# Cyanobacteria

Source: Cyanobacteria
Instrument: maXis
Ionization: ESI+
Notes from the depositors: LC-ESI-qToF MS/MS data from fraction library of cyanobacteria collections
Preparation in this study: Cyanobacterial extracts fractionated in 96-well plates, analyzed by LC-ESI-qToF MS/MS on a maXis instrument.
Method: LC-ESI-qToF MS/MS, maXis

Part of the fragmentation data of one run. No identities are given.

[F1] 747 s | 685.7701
226.9490|100% 430.9124|89% 683.4264|85% 683.4716|61% 683.9775|64%

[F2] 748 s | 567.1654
107.9633|9% 158.9618|92% 188.9778|11% 226.9507|81% 227.9517|9% 228.9983|8% 255.2915|9% 282.3107|9% 294.9372|16% 306.3097|8% 317.2464|9% 333.2461|8% 362.9249|100% 363.9274|13% 430.9171|48% 466.5374|9% 498.9107|9% 499.8948|7% 499.9400|11% 510.5525|8% 523.5829|8% 525.4514|7% 530.5231|11% 549.4973|7% 549.5999|9% 565.0729|7% 565.5223|11% 565.6264|12%

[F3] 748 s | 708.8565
120.9881|6% 226.9521|13% 355.2839|5% 362.9216|8% 363.1829|5% 368.8605|6% 383.1405|6% 430.9204|6% 439.2015|15% 440.2069|12% 495.2646|74% 496.2702|36% 496.5682|6% 507.1413|6% 551.3281|28% 552.3320|5% 552.3384|21% 553.3243|7% 585.3683|6% 607.3922|17% 608.3880|10% 609.3984|7% 663.4531|100% 664.4625|36% 665.4571|20% 666.4696|7% 669.4664|6% 705.7982|6%

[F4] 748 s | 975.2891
226.9496|100% 245.1227|10% 316.2265|7% 317.1224|8% 330.8242|8% 362.9247|70% 388.9606|8% 430.9101|29% 466.5353|33% 467.5356|14% 498.9098|8% 551.4300|9% 566.8955|18% 634.8658|18% 673.9167|7% 685.4472|11% 702.8655|36% 703.8700|8% 704.8629|11% 705.5774|8% 741.8942|7% 744.9323|8% 777.7512|7% 790.7287|10% 821.0376|8% 838.8334|37% 872.8377|7% 906.8315|11%

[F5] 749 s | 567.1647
47.9687|3% 112.9580|4% 118.1142|3% 158.9620|18% 214.1556|5% 226.9502|100% 227.9526|3% 228.9515|6% 282.3146|4% 284.2968|4% 294.9376|25% 297.9402|4% 362.9261|88% 363.0103|5% 363.9337|5% 430.9137|73% 431.9142|8% 432.9129|8% 436.9901|4% 441.3224|4% 498.9066|7% 532.3842|4% 545.3633|4% 548.5043|4% 562.3613|4% 562.6019|4% 565.3763|5% 565.5717|9%

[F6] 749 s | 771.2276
100.1314|5% 108.0809|21% 158.9641|22% 174.9376|5% 219.0607|5% 226.9501|100% 227.9517|8% 235.1352|6% 239.1534|5% 294.8674|6% 297.3704|6% 329.8839|6% 351.0697|5% 362.9262|23% 365.1219|7% 407.9734|5% 430.9115|42% 437.2813|5% 443.7376|5% 472.9006|5% 498.6589|5% 498.9021|32% 566.8901|22% 634.8779|19% 702.8708|11% 703.8714|5% 718.1488|5% 768.5064|5%

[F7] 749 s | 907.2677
139.0344|8% 158.9586|11% 218.1223|7% 226.9496|100% 227.9506|12% 241.1731|13% 249.1585|10% 294.9360|16% 358.1966|7% 362.9217|22% 370.7240|7% 398.9922|7% 430.9128|18% 466.2605|7% 498.9128|10% 537.2435|7% 566.8837|23% 584.0597|8% 634.8778|24% 635.8831|7% 648.5146|7% 702.8544|32% 770.8581|19% 805.3716|9% 821.3000|7% 838.8488|12% 870.4264|7% 903.5558|11%

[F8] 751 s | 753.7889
94.1115|5% 159.0383|5% 227.0560|8% 448.1184|5% 499.1341|3% 685.7689|100% 686.7718|35% 687.7745|13% 688.7757|4% 690.9769|3% 709.7299|13% 710.7224|4% 711.7263|11% 712.7291|6% 726.7954|3% 750.8868|4% 751.8854|7% 753.7913|11%

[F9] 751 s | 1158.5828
227.0609|11% 363.0992|5% 431.1228|4% 494.8050|100% 495.8094|38% 495.8782|4% 496.8114|14% 499.1419|8% 663.7631|3% 703.2337|3% 879.9112|3% 1158.5845|9%
